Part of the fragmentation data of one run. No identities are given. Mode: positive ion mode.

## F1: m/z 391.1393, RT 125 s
79.019 1000, 107.086 69, 109.063 61, 137.060 195, 192.964 64, 228.928 45, 277.092 46, 282.081 71, 287.024 42, 313.055 45

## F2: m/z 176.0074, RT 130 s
77.988 78, 86.002 197, 86.994 61, 88.004 110, 95.010 796, 96.007 80, 96.065 49, 104.015 1000, 109.024 61, 115.083 69, 116.006 412, 118.957 47, 125.014 242, 146.009 44

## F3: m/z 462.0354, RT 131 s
134.978 560, 152.987 286, 170.999 236, 184.006 185, 202.021 438, 211.028 196, 220.028 821, 229.042 82, 238.042 276, 262.025 279, 271.009 82, 271.034 88, 280.033 769, 281.043 91, 298.041 319, 324.020 285, 342.033 1000, 384.022 274

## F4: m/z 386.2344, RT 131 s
85.027 65, 105.071 69, 107.083 140, 109.101 1000, 110.103 146, 111.043 143, 127.113 417, 129.052 237, 133.102 441, 147.065 218, 151.112 535, 165.076 227, 169.122 181, 187.133 205, 188.965 97, 189.074 137, 297.169 98, 315.179 111

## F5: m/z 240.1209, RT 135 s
95.050 66, 105.044 55, 109.029 34, 124.050 72, 135.041 63, 137.026 97, 151.041 224, 152.047 65, 153.049 31, 165.060 76, 180.042 37, 183.025 100, 184.034 31, 195.067 1000, 198.053 35, 240.121 40

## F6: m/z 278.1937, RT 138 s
97.065 810, 115.075 1000, 116.007 149, 118.977 101, 120.963 74, 131.084 117, 141.021 135, 146.009 121, 147.042 114, 150.023 83, 159.031 334, 164.050 100, 168.040 276, 175.024 87, 189.035 210, 210.036 101, 224.085 105, 260.167 76

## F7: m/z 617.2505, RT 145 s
319.115 461, 320.119 198, 321.131 1000, 322.134 125

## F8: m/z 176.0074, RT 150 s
76.997 96, 80.021 70, 86.005 701, 86.992 152, 88.993 57, 90.985 53, 95.010 1000, 95.999 51, 97.995 68, 104.015 798, 116.009 394, 125.011 139, 146.008 248

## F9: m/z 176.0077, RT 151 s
76.999 155, 85.912 99, 86.003 419, 86.995 64, 95.010 1000, 95.999 112, 97.004 77, 104.014 385, 107.000 120, 108.012 65, 109.026 71, 116.006 415, 116.996 62, 118.001 74, 125.010 206, 137.000 70, 146.008 142, 147.003 56

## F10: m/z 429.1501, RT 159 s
105.071 104, 149.024 152, 161.059 97, 245.081 211, 267.018 117, 268.070 88, 271.063 164, 299.058 104, 310.054 99, 314.074 205, 327.050 843, 342.073 97, 351.111 86, 357.099 912, 358.095 111, 383.148 108, 411.144 100, 429.154 1000

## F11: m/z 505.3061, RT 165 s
93.070 165, 95.086 468, 96.088 128, 107.084 968, 113.060 272, 119.089 482, 131.085 212, 133.101 266, 147.080 159, 157.089 116, 161.095 315, 161.133 818, 162.136 106, 189.128 1000, 221.154 846, 222.156 117, 345.211 189, 364.227 162

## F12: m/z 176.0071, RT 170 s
77.986 38, 86.006 221, 86.993 213, 94.994 287, 95.010 1000, 97.003 72, 97.995 71, 104.013 531, 105.016 79, 108.993 78, 116.007 481, 117.006 75, 117.952 37, 125.012 427, 146.009 102, 152.992 43

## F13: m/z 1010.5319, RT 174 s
81.069 122, 85.066 114, 87.043 82, 137.135 413, 152.026 80, 155.146 184, 224.079 76, 227.096 78, 229.963 102, 299.188 480, 300.182 85, 317.201 1000, 318.202 305, 319.205 78, 335.189 107, 342.197 74, 416.749 76, 514.286 132

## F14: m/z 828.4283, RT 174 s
81.071 58, 85.030 48, 95.087 64, 97.030 83, 107.051 140, 109.029 74, 123.048 75, 127.040 124, 137.133 226, 145.051 117, 155.146 83, 299.187 315, 300.191 34, 315.158 38, 317.198 1000, 318.200 123, 335.211 55, 514.281 56

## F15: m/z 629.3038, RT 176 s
79.021 416, 81.070 323, 85.029 474, 97.029 253, 99.045 299, 107.049 902, 123.044 1000, 123.118 430, 133.102 175, 142.121 174, 145.051 264, 163.073 225, 200.090 161, 233.107 191, 247.119 171, 297.159 161, 366.191 155, 373.226 161

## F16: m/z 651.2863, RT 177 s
81.070 126, 119.083 113, 121.103 104, 133.114 142, 153.091 143, 155.078 163, 175.119 108, 223.184 165, 243.093 166, 337.144 1000, 338.146 209, 342.662 142, 371.140 165, 419.171 110, 453.327 100, 494.253 107, 527.197 141, 575.266 117

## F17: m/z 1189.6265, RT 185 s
107.086 317, 138.056 126, 161.135 356, 166.051 126, 189.130 203, 192.104 208, 218.083 108, 221.157 474, 222.115 537, 223.119 110, 250.112 256, 282.136 1000, 318.174 130, 350.198 126, 438.232 93, 470.257 201, 502.284 353, 503.291 102

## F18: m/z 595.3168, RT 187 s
95.086 210, 107.085 375, 113.059 235, 133.101 207, 138.056 555, 145.070 203, 159.113 185, 161.099 189, 161.132 343, 173.059 195, 176.072 242, 178.090 190, 189.125 241, 190.087 180, 221.156 346, 222.116 840, 250.110 345, 282.138 1000

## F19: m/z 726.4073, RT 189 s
85.077 245, 101.073 566, 134.085 134, 138.128 168, 141.068 275, 159.078 980, 187.074 701, 211.109 118, 228.137 123, 246.149 149, 358.212 1000, 359.215 133, 464.256 549, 523.332 289, 576.321 494, 577.326 112, 691.399 110, 709.401 486

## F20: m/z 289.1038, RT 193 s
115.061 84, 131.051 100, 141.069 69, 144.062 104, 155.089 124, 158.075 145, 175.036 95, 179.956 76, 185.059 177, 201.088 133, 211.053 70, 211.082 451, 214.064 94, 229.087 339, 230.088 144, 239.053 85, 257.085 1000, 258.087 136

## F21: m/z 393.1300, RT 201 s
147.046 106, 187.040 49, 191.073 245, 293.086 62, 303.070 76, 307.099 50, 319.100 52, 321.119 62, 333.117 111, 335.094 150, 347.095 125, 349.110 88, 350.117 66, 361.111 75, 362.120 88, 363.091 47, 365.143 1000, 366.148 168

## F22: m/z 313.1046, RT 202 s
103.057 110, 121.067 237, 131.049 151, 133.029 492, 148.053 1000, 149.059 124, 151.042 111, 227.073 178, 238.064 151, 239.070 139, 255.067 393, 257.119 179, 266.059 191, 270.096 83, 281.084 779, 282.082 138, 297.080 387, 298.087 366

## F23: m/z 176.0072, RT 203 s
76.999 106, 77.988 76, 86.005 71, 86.993 88, 95.009 1000, 96.000 125, 103.910 40, 103.980 66, 104.015 769, 116.006 327, 125.012 163, 137.000 111

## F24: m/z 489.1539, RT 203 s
139.077 39, 155.074 39, 165.056 68, 167.070 48, 183.073 37, 191.070 74, 193.051 704, 194.056 83, 195.068 62, 203.074 75, 207.066 39, 211.062 127, 229.089 65, 335.092 52, 365.141 307, 393.135 126, 411.148 1000, 412.150 170

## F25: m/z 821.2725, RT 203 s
109.100 92, 149.063 105, 161.133 161, 193.050 398, 195.070 151, 203.075 172, 211.062 201, 229.094 111, 362.118 93, 363.972 98, 365.134 231, 393.135 321, 394.154 92, 406.242 93, 407.248 105, 411.146 1000, 412.159 125, 413.257 568

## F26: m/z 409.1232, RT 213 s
79.023 251, 129.078 297, 132.081 247, 147.045 236, 227.064 230, 263.081 289, 276.201 302, 309.077 355, 321.021 263, 322.085 266, 334.088 299, 335.095 311, 349.111 438, 359.097 455, 365.105 437, 377.105 1000, 378.106 266, 379.074 227

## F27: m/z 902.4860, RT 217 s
144.102 1000, 145.105 63, 154.124 68, 172.098 447, 172.133 332, 272.150 191, 343.225 538, 344.230 95, 371.218 248, 372.229 54, 443.239 57, 514.317 295, 542.310 85, 713.439 115, 785.458 55, 856.500 96, 857.499 55, 884.490 73

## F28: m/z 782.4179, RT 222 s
240.126 95, 294.134 217, 312.143 920, 313.150 151, 321.146 91, 393.202 91, 411.215 1000, 412.215 251, 413.224 98, 421.191 186, 511.264 301, 512.272 123, 520.265 127, 610.338 608, 611.335 177, 682.357 975, 683.367 507, 684.369 93

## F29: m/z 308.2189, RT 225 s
79.041 75, 93.068 81, 95.066 71, 119.090 110, 123.043 126, 135.119 110, 136.075 81, 136.115 79, 144.090 91, 164.106 616, 178.049 75, 178.126 71, 192.137 347, 193.099 76, 193.124 1000, 228.081 123, 262.215 159, 290.217 513

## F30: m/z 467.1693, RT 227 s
79.022 142, 176.047 84, 189.019 91, 191.035 165, 199.076 76, 205.050 66, 207.030 57, 217.087 388, 227.072 913, 228.075 174, 245.082 874, 246.088 105, 287.094 258, 301.109 62, 329.139 72, 389.162 1000, 390.165 231, 411.050 96

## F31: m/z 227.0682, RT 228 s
105.046 53, 115.055 164, 128.062 776, 129.067 107, 131.049 185, 141.071 55, 143.086 99, 153.063 52, 155.057 136, 156.057 74, 159.048 122, 171.046 310, 184.052 323, 185.059 53, 199.039 259, 199.077 283, 212.049 145, 227.072 1000

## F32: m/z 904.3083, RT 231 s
107.086 98, 133.065 79, 141.059 85, 189.018 189, 189.053 92, 191.028 124, 217.090 132, 227.071 210, 229.083 65, 245.056 88, 245.082 552, 287.092 94, 389.164 1000, 390.164 85, 408.438 66, 499.142 792, 500.134 147, 501.142 68

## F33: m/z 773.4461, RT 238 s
144.102 122, 154.121 64, 172.100 39, 172.134 1000, 173.140 112, 200.130 298, 272.150 131, 343.191 31, 343.227 413, 344.231 56, 371.222 205, 471.281 36, 542.345 196, 543.341 42, 570.342 50, 713.430 79, 714.438 41, 741.449 34

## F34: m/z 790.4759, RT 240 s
144.101 179, 147.120 55, 154.118 50, 172.133 1000, 173.136 133, 200.130 489, 272.150 232, 343.227 737, 344.234 163, 371.219 251, 372.222 89, 471.267 131, 489.320 57, 542.348 284, 571.353 77, 713.440 141, 773.461 413, 774.457 67

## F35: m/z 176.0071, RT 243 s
77.989 112, 86.008 254, 95.009 1000, 104.013 241, 109.026 103, 116.005 505, 125.012 63, 146.007 212, 171.001 79

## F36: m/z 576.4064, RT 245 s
81.069 71, 83.051 74, 93.069 65, 105.072 54, 107.085 98, 108.091 55, 109.101 634, 123.117 651, 127.076 82, 127.113 268, 133.104 238, 134.104 73, 151.114 554, 169.124 1000, 170.127 59, 187.134 220, 337.240 82, 355.250 67

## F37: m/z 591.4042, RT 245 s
81.068 99, 105.071 90, 107.086 173, 109.102 1000, 123.119 463, 127.110 544, 133.103 587, 151.112 660, 169.125 266, 183.140 178, 187.134 357, 199.150 142, 201.150 136, 213.130 79, 247.210 78, 295.131 97, 574.419 125, 591.409 91

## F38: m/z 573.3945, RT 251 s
89.059 74, 91.056 113, 93.070 127, 105.071 152, 107.087 121, 109.066 77, 109.101 1000, 123.117 206, 127.076 72, 127.113 303, 133.101 574, 134.105 73, 151.111 490, 169.120 180, 176.115 80, 183.137 177, 201.149 257, 202.157 71

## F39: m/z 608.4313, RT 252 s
83.049 109, 109.101 629, 110.107 90, 127.112 240, 133.102 187, 149.026 123, 151.112 512, 179.035 1000, 183.138 297, 195.077 211, 197.048 175, 201.149 573, 202.155 116, 205.052 83, 207.062 94, 213.093 98, 217.043 74, 423.069 153

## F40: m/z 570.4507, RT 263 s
81.070 70, 82.073 82, 89.060 412, 95.086 70, 110.109 67, 123.118 120, 126.924 68, 133.087 908, 175.094 66, 177.113 413, 221.146 182, 283.171 112, 312.299 99, 327.209 77, 369.356 289, 371.231 1000, 372.227 67, 399.130 75

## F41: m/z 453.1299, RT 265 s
128.062 81, 129.063 42, 143.086 100, 159.042 38, 171.042 95, 171.081 70, 184.052 98, 199.040 193, 199.076 154, 200.080 33, 212.049 102, 227.072 1000, 228.076 78, 453.135 107

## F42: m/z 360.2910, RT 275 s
79.021 1000, 94.074 79, 97.100 87, 107.088 104, 111.079 65, 121.101 97, 123.118 124, 135.117 87, 149.133 76, 240.233 45, 240.272 150, 265.253 52, 282.279 465

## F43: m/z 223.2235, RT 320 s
79.056 189, 81.072 190, 91.053 318, 92.059 107, 93.070 228, 94.073 171, 107.087 88, 108.088 206, 120.089 102, 122.104 192, 132.960 214, 135.089 75, 136.122 84, 149.136 542, 150.136 1000, 205.198 100, 206.198 201, 213.961 112

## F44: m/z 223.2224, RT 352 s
81.072 121, 82.073 213, 91.052 238, 92.058 309, 95.078 117, 96.046 120, 105.043 180, 106.045 108, 106.072 167, 107.082 482, 108.090 202, 122.105 146, 124.118 222, 136.118 271, 146.105 120, 149.131 859, 150.136 1000, 206.198 257

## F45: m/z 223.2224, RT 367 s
79.054 296, 80.058 122, 91.054 305, 92.059 365, 93.070 375, 94.074 219, 96.050 102, 105.045 282, 106.073 179, 107.090 135, 108.089 404, 109.100 171, 121.096 96, 124.121 151, 149.132 769, 150.137 1000, 206.200 362, 223.221 214

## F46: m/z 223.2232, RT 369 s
81.070 73, 94.058 84, 94.074 219, 96.089 111, 105.046 108, 106.075 80, 107.086 80, 108.089 95, 114.950 68, 121.105 183, 124.120 104, 135.120 64, 136.121 83, 149.133 447, 150.137 1000, 151.142 59, 205.196 63, 206.198 408

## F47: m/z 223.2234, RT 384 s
77.040 119, 79.053 188, 80.022 100, 80.057 188, 91.019 103, 92.054 243, 93.071 228, 94.074 92, 105.045 200, 107.081 167, 108.088 227, 109.098 142, 135.117 106, 136.119 205, 149.133 1000, 150.135 786, 205.193 99, 206.200 257

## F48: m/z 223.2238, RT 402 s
79.051 112, 80.060 142, 91.054 97, 91.864 72, 92.058 169, 93.069 354, 94.074 71, 95.050 212, 105.047 200, 105.071 130, 106.074 145, 107.089 194, 108.089 141, 123.115 155, 136.122 84, 149.134 349, 150.137 1000, 206.203 263

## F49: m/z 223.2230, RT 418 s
80.052 81, 81.069 112, 82.067 137, 93.071 100, 94.072 402, 105.035 98, 105.073 98, 106.068 109, 107.083 105, 109.103 141, 121.101 181, 135.119 174, 136.119 182, 149.135 785, 150.136 1000, 151.142 126, 164.148 145, 206.210 134

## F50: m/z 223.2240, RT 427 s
79.054 208, 81.073 114, 82.075 123, 94.074 146, 95.087 202, 96.089 181, 105.066 156, 107.085 451, 108.090 136, 110.107 230, 119.082 135, 120.098 117, 124.122 127, 134.079 116, 149.137 497, 150.137 1000, 151.140 111, 206.201 245

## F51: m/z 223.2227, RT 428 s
79.051 94, 81.070 76, 82.073 96, 91.057 607, 92.058 70, 93.068 261, 94.077 91, 105.045 249, 106.077 104, 108.088 303, 119.059 96, 121.100 196, 122.106 280, 136.121 79, 149.132 307, 150.137 1000, 164.152 113, 206.199 298

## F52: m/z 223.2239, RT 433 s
79.055 183, 81.072 218, 82.076 107, 91.056 242, 93.069 232, 95.086 105, 107.087 310, 108.092 128, 121.103 173, 122.105 244, 124.120 219, 149.131 281, 150.135 1000, 156.992 166, 205.194 174, 206.202 759, 207.219 137, 223.227 211

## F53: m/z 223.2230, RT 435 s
79.022 156, 83.086 138, 91.055 153, 92.056 257, 93.072 174, 95.083 296, 97.103 128, 106.047 278, 106.072 178, 108.088 145, 110.105 259, 122.104 191, 136.117 211, 149.133 427, 150.137 1000, 164.942 120, 206.199 537, 223.226 165

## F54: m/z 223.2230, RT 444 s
79.056 212, 91.057 507, 92.059 360, 93.073 193, 94.069 189, 106.033 141, 106.075 303, 107.085 528, 108.090 828, 109.101 104, 119.089 130, 121.103 151, 122.103 197, 124.120 84, 149.134 551, 150.138 1000, 164.156 106, 206.194 149

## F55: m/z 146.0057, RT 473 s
86.997 134, 88.902 140, 88.967 407, 90.947 880, 95.999 354, 97.935 121, 100.930 147, 100.944 234, 105.918 149, 108.958 629, 112.955 129, 115.982 253, 116.907 358, 125.961 360, 130.965 77, 131.948 98, 134.921 1000, 136.936 111

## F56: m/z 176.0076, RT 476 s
76.997 40, 77.988 46, 86.005 226, 86.992 44, 95.009 1000, 95.999 154, 97.004 31, 104.015 513, 107.002 52, 116.007 382, 118.992 40, 125.011 212, 146.008 161

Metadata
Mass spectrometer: Maxis II HD Bruker q-TOF
Material: 1-(3,4-dihydroxyphenyl)-7-(4-hydroxyphenyl)heptan-3-one
Run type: standard
Study: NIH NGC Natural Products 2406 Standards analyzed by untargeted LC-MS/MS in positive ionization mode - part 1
